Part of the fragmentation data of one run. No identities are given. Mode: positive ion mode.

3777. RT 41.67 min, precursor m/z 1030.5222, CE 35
868.3246;100 721.3684;57 850.3300;19 703.3618;8 883.2485;7 793.3997;4 1012.4377;4 739.2373;3
832.4916;3 955.3771;2 618.3265;2

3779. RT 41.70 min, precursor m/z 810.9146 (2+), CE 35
736.5845;100 680.0316;55 1164.5409;17 787.9003;11 788.6395;10 1165.5631;9 793.4998;9 665.8964;9
737.4441;9 1221.5273;9 722.4097;8 666.5223;8 1065.4983;7 551.3992;7

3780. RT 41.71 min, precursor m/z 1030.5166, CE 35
868.3129;100 721.3507;52 850.3210;17 703.3538;10 883.3339;6 1012.2859;4 832.3824;4 793.4786;3
739.3726;3 814.3909;2

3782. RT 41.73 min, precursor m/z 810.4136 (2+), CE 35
736.5909;100 679.8815;34 680.5248;24 788.1225;20 1164.5201;17 666.0814;17 722.6225;14 1165.5237;11
793.5609;9 551.3071;9 1065.5186;8 501.3455;7 737.4211;7 1221.5643;6

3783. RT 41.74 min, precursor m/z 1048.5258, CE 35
886.2804;100 739.4081;16 868.4764;13 1030.2585;13 757.2945;13 721.3745;11 919.3547;7 362.1506;7
901.3386;3 703.4314;3 811.4476;3 334.0750;2 335.2766;2 973.2882;2

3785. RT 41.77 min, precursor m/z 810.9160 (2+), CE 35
736.5815;100 680.0623;56 788.1584;19 1164.5242;18 666.1494;16 501.3407;11 551.3065;10 1165.5590;10
722.4058;9 793.5778;9 1065.5031;8 737.4623;8 1221.5662;8 723.0065;7

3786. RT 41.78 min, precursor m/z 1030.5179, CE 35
868.3184;100 721.3609;54 850.3088;17 703.2961;10 883.2450;6 1012.3572;5 793.4200;4 832.3491;3
739.2547;3 618.2758;2 814.3701;2

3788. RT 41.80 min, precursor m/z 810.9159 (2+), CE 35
736.5845;100 679.8319;29 680.4385;28 788.0711;20 1164.5128;16 666.1595;13 501.2403;13 722.6210;12
793.5040;10 1165.5260;9 737.4393;9 551.2697;8 1065.5004;7 727.7204;6

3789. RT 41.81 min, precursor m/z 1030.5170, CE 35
868.3145;100 721.3452;52 850.3285;15 703.3676;9 883.2871;5 793.5256;4 1012.3754;4 739.3315;3
618.3248;3 832.4529;3

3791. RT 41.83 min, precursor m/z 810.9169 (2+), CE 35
736.5903;100 680.0449;56 788.1066;18 1164.5138;17 666.0567;15 722.6358;15 793.6235;10 1165.5479;9
501.3209;9 1065.4812;8 737.4637;8 1221.6240;7 551.3610;7 680.9472;5

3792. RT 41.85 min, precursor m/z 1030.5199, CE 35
868.3036;100 721.4143;51 850.3574;18 703.3993;8 883.2583;5 1012.2604;5 793.3624;3 832.4357;3
739.3335;3 618.3306;2 775.4665;2

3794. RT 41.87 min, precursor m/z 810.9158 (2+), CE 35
736.5925;100 679.8107;29 680.4650;25 1164.5361;18 666.0709;15 787.8580;11 788.5158;9 1165.6158;9
737.4437;9 1065.4839;9 793.5799;8 1221.4956;8 501.2512;8 722.3831;7

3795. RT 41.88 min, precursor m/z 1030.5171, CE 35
868.2953;100 721.3279;55 850.3950;14 703.4402;7 883.3422;6 1012.3102;5 793.4214;5 739.3918;3
618.3779;3 832.3718;3 955.2981;2 814.4517;2

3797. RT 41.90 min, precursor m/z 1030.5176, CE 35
868.3116;100 721.3132;54 850.3281;17 703.3707;7 883.3489;6 793.4067;4 1012.3704;4 739.2958;3
832.3464;3 618.3041;3 955.4889;2

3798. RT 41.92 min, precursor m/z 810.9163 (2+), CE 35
736.3948;100 680.0598;84 737.0115;71 1164.5448;26 722.6592;25 666.0549;23 787.9090;16 1165.5283;16
788.6124;15 793.3551;14 1221.5400;13 1065.5105;12 501.2208;7 551.3010;7

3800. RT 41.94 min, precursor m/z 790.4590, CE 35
465.3605;100 439.2673;81 541.4191;67 567.3250;62 559.2310;50 421.2443;47 737.2337;37 557.2779;30
693.3076;29 583.2629;28 477.3765;25 285.2041;25 575.2918;23 703.1777;22

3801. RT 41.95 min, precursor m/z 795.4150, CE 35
709.3417;100 777.4152;31 667.3517;26 541.2987;23 625.4011;13 641.3061;13 469.2305;13 693.4185;11
551.3595;7 385.3154;6 611.3578;6 567.2339;5 623.4041;5 569.3336;5

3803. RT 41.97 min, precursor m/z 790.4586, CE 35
439.3812;100 465.2634;85 559.2991;69 541.3688;58 567.4092;52 421.3138;46 565.2431;38 575.3387;36
583.3292;35 453.3594;32 772.4225;32 557.4329;31 737.3651;29 628.2822;29

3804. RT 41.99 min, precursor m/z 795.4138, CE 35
709.3265;100 667.3725;30 777.4199;30 541.2394;21 641.4204;14 469.2618;12 625.4148;11 693.4077;10
611.4072;7 385.2312;6 551.3093;6 485.1576;5 583.3096;5 623.3324;5

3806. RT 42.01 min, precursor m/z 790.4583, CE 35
439.2698;100 541.2687;66 465.2693;66 559.2783;64 421.3245;42 575.3812;36 565.2793;31 567.2550;28
453.3459;27 285.1805;26 628.3941;23 583.3600;21 557.3612;21 267.1725;20

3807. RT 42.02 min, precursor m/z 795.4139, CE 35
709.4303;100 667.3407;36 777.3791;30 541.2537;17 469.2438;14 641.3305;12 693.4252;10 625.4029;10
612.2968;7 611.3631;6 385.3458;6 569.3548;5 485.2902;5 583.3361;5

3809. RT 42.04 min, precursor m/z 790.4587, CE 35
439.3173;100 465.2302;94 541.2944;54 565.3574;41 559.4605;39 567.3361;37 421.2192;33 575.3904;32
453.3936;26 557.2823;26 285.1863;25 447.3669;23 583.5128;22 703.4053;20

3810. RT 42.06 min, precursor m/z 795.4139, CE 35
709.3674;100 667.4340;44 777.3986;36 541.2900;17 469.2626;16 641.2936;12 693.3964;11 625.3996;9
385.2030;8 485.2863;7 612.3494;7 611.3380;7 749.3435;6 567.2722;6

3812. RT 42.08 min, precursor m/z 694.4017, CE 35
482.2762;100 454.3304;82 453.2725;59 481.3079;50 465.3702;6 466.4177;5 626.3063;5 483.2169;4
676.5475;4 467.3041;4 532.3851;3 470.2478;3 471.4476;3 469.1472;2

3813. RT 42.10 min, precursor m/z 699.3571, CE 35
537.3281;100 538.3443;8 365.1314;5 421.1839;3 347.1487;2

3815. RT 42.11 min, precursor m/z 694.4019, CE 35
482.2722;100 454.2245;75 481.2478;55 453.2018;47 465.2241;9 469.3270;7 532.3843;6 626.2752;6
471.4019;6 470.3657;5 650.3753;5 466.2385;4 676.4052;3 243.1273;2

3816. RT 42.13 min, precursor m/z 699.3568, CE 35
537.3422;100 538.3335;7 365.1672;5 421.2527;3

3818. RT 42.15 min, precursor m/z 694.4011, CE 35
482.2410;100 454.2518;88 481.2405;64 453.2338;50 465.3348;11 626.4380;11 532.3178;9 471.3278;6
470.2349;4 650.3862;4 469.1635;3 676.3694;3 466.2075;3 514.4145;3

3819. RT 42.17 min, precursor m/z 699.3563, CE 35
537.3335;100 538.3776;7 365.1867;5 421.1631;3

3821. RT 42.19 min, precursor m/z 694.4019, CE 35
482.2856;100 454.3205;77 453.2282;58 481.2332;55 465.3941;15 471.3095;10 626.3771;9 469.1631;5
532.2078;5 676.3944;5 533.2675;5 455.3000;4 483.4017;3 514.2665;3

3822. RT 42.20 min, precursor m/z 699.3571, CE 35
537.3574;100 538.3539;9 365.2510;5 421.1995;3

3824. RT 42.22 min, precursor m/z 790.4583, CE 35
465.3287;100 565.2922;46 549.3083;45 567.3568;37 481.3154;32 453.3431;29 447.3080;27 477.3147;23
541.2612;21 692.4012;21 771.5319;21 550.2850;18 773.5314;18 495.2769;18

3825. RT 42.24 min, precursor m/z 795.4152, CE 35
667.3527;100 777.3929;47 709.3617;40 541.2713;31 625.3687;20 693.4022;14 469.2188;10 551.3353;8
623.3120;7 749.4427;7 735.3917;6 637.3525;6 567.3912;5 681.4660;5

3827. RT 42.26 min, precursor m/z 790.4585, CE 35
465.3298;100 565.2939;42 481.1887;39 549.2362;31 453.3698;29 447.2581;26 575.4425;24 459.3625;22
495.3448;21 466.3220;18 567.3843;18 772.5220;18 477.3096;17 693.4227;16

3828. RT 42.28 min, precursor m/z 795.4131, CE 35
667.3658;100 777.4467;41 709.3546;39 541.3660;24 625.3683;15 469.2533;13 693.3889;13 776.7835;9
749.4802;8 778.3988;7 551.3771;6 637.3797;6 681.3576;5 583.3688;5

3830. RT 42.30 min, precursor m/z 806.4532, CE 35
481.2176;100 575.2884;74 565.2945;66 455.3032;65 644.4179;44 301.2354;39 788.3362;37 581.4667;31
465.2976;31 593.4036;30 383.3846;30 495.1156;29 291.2696;28 557.3887;26

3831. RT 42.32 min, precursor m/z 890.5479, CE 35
829.5070;100 830.5092;27 871.5202;20 872.5141;11 520.5009;6 551.4169;6 801.8613;5 760.4907;5
811.3629;4 610.6855;4 611.4819;4 727.6328;3 816.9008;3 565.4632;3

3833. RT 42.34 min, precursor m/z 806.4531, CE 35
575.3392;100 455.2912;83 481.2265;82 644.3353;75 301.2830;60 383.3413;41 557.3992;40 788.3555;35
591.4399;32 737.3745;30 565.4058;30 593.4013;27 469.3243;26 511.2745;24

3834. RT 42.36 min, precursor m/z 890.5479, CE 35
829.5175;100 830.5458;36 871.5250;19 828.7316;14 816.9551;13 872.5321;11 611.3947;9 760.3298;8
565.5043;7 802.9581;7 549.3387;5 551.2104;4 550.2930;4 811.5408;3

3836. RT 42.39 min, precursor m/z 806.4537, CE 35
575.1936;100 301.2110;65 481.3192;62 455.2743;58 644.3262;51 787.3611;48 788.4232;45 383.3243;40
591.2252;39 593.3634;32 557.2559;30 349.2598;27 719.3675;27 469.3748;27

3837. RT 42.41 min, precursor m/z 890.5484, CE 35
829.4747;100 830.6321;42 872.4834;33 871.7204;26 801.8858;15 816.9733;13 804.1027;10 729.2772;9
828.6977;9 802.9328;7 760.4307;7 583.4123;6 805.5045;6 581.4688;6

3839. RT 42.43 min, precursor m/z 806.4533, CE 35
575.4590;100 301.2026;80 481.2922;66 455.3251;63 581.2939;60 465.2895;55 787.4965;51 511.2244;51
469.2971;51 557.3431;47 788.4659;47 591.3975;38 383.2984;37 593.3892;35

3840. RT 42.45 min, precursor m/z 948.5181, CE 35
930.2435;100 606.2756;87 786.1006;74 605.1849;52 797.0656;51 571.2197;36 848.6851;34 623.8940;32
310.9774;32 783.5749;31 608.9664;30 720.0858;27 431.3619;26 669.4103;26

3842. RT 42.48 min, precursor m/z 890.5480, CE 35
829.5883;100 816.9193;93 830.4139;81 872.5223;70 812.1024;46 871.6330;43 801.8326;38 728.0266;38
807.8701;32 551.5807;30 858.6299;27 745.5554;26 760.5740;26 846.5193;25

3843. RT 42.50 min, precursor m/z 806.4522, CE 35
481.3373;100 301.2810;72 787.3758;56 581.1894;55 465.2701;47 575.3674;40 788.2919;35 469.4413;31
511.2873;31 255.2482;29 267.2397;27 565.2888;26 719.6983;26 591.2097;25

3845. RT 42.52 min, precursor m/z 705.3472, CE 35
481.2033;100 465.2634;98 637.3486;8 543.4094;3

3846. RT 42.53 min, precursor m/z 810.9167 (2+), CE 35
736.3524;100 680.0444;83 737.0157;76 788.1151;33 1164.5405;28 666.0358;27 683.3196;20 1165.5598;17
1221.5238;14 722.3879;13 1065.4817;12 723.0081;12 793.5740;12 727.7132;10

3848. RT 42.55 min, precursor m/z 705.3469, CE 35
481.2443;100 465.2485;79 637.2918;7 543.2910;3

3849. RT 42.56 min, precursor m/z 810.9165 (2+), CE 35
736.5712;100 679.8537;35 680.5025;23 788.1037;19 1164.5233;17 683.3235;16 665.7734;11 793.5916;9
722.3836;9 1165.6088;9 1221.5621;8 1065.4841;7 666.5811;7 723.0302;7

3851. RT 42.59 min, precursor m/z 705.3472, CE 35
481.2124;100 465.2570;69 637.4101;9 543.4279;2

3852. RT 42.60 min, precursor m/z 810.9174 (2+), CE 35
736.5814;100 680.0731;50 1164.5294;19 788.1273;17 683.3839;11 665.7983;10 1165.5542;10 793.2242;9
723.0604;9 722.3769;8 737.4545;8 1065.4977;8 666.4851;7 1221.5605;6

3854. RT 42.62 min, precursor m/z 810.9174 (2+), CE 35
736.5812;100 680.0546;56 1164.5056;17 788.1155;16 722.6315;14 683.3684;11 665.8150;11 793.6668;10
1165.6082;10 1221.5610;8 1065.4802;8 666.4160;7 737.4370;6 1222.5823;5

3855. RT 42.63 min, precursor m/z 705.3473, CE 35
481.2316;100 465.2385;59 637.4019;12 543.4561;2

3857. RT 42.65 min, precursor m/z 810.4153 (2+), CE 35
736.3772;100 680.0644;78 737.0106;70 788.0734;30 1164.5255;27 665.8794;16 1165.5466;13 666.5297;13
722.3923;13 793.5678;12 1221.5525;12 723.0305;12 683.3068;11 1065.5156;11

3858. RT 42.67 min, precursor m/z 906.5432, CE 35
681.4627;100 860.4479;71 887.3395;62 581.3871;55 888.4438;50 820.7094;50 565.2654;49 566.5294;46
744.4821;41 627.0798;40 869.9966;40 808.6361;39 758.5573;36 775.2462;35

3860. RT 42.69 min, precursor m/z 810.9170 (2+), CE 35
736.5692;100 679.7936;30 680.4991;27 788.1124;18 1164.5106;17 737.4623;10 1165.5413;9 722.3729;9
665.8039;8 793.6291;8 723.0367;8 666.4899;8 1221.5242;7 1065.5013;7

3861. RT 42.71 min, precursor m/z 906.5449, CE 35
888.3538;100 681.0529;75 793.3001;38 627.4108;36 527.7327;34 862.4068;32 583.2701;32 874.2048;31
887.4116;30 682.1255;30 745.6400;27 636.4107;25 884.0466;23 551.4341;22

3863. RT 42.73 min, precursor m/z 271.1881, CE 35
253.2016;100 169.1320;36 225.2450;27 185.1022;11 242.9678;9 116.9533;9 157.0544;9 143.0920;8
244.1188;7 149.0788;7 104.9834;7 204.9194;6 215.1587;6

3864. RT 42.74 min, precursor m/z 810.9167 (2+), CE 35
736.3596;100 737.0093;75 679.8522;50 680.5352;39 788.1323;29 1164.5077;27 666.0516;23 1165.5464;16
1221.5259;13 1065.4644;13 722.3843;13 723.0333;11 793.6265;9 792.9355;9

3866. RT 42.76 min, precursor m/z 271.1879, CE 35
244.2192;100 225.1366;48 117.1113;40 252.9630;32

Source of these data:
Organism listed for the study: Eucommia ulmoides
Acquired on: LTQ-FT (Thermo Fisher Scientific)
Sample: isolate: KDRI2022_SE33_EU0001; organism: Eucommia ulmoides; tissue: leaf
Dataset: Eucommia ulmoides leaf metabolite analysis
